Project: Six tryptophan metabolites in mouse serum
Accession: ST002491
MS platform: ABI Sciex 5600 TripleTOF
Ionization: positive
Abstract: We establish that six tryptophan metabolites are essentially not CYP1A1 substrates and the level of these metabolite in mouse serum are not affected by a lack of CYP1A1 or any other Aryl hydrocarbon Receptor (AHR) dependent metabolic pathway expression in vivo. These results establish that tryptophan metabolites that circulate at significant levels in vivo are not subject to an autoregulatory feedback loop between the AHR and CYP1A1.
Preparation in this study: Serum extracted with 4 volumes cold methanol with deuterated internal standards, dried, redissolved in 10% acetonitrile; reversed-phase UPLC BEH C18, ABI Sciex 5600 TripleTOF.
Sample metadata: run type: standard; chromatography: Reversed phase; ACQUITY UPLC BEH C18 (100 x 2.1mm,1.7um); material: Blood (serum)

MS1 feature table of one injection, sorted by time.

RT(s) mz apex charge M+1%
444 327.1796 1.0e2 - -
444 69.0442 7.3e1 - -
444 215.0891 7.3e1 - -
444 169.1217 6.5e1 - -
447 241.1041 6.3e2 - -
447 225.1116 2.7e2 - -
447 367.2697 2.6e2 - -
447 384.3001 2.4e2 - -
447 293.8546 2.3e2 - -
447 91.5040 2.1e2 - -
447 357.1904 2.1e2 - -
447 475.2915 1.6e2 - -
447 291.8650 1.6e2 - -
447 172.9547 1.5e2 - -
447 182.9858 1.4e2 - -
447 385.2190 1.3e2 - -
447 445.1199 1.3e2 - -
447 374.2256 1.2e2 - -
447 141.0900 1.0e2 - -
447 225.9132 1.0e2 - -
447 360.2084 9.4e1 - -
447 223.1324 9.3e1 - -
447 279.1190 8.3e1 - -
449 316.1796 9.3e1 - -
449 249.1824 7.3e1 - -
449 178.1224 5.4e1 - -
452 167.1040 8.6e2 - -
452 315.1406 7.2e1 - -
454 183.9635 8.0e1 - -
454 475.2819 6.5e1 - -
454 244.1249 6.5e1 - -
456 209.1159 1.4e2 - -
456 483.3554 1.3e2 - -
456 337.2214 1.0e2 - -
456 143.1061 7.1e1 - -
459 297.1301 2.4e2 - -
459 199.1299 2.0e2 - -
459 349.1853 2.0e2 - -
459 179.1062 9.4e1 - -
459 151.0348 8.6e1 - -
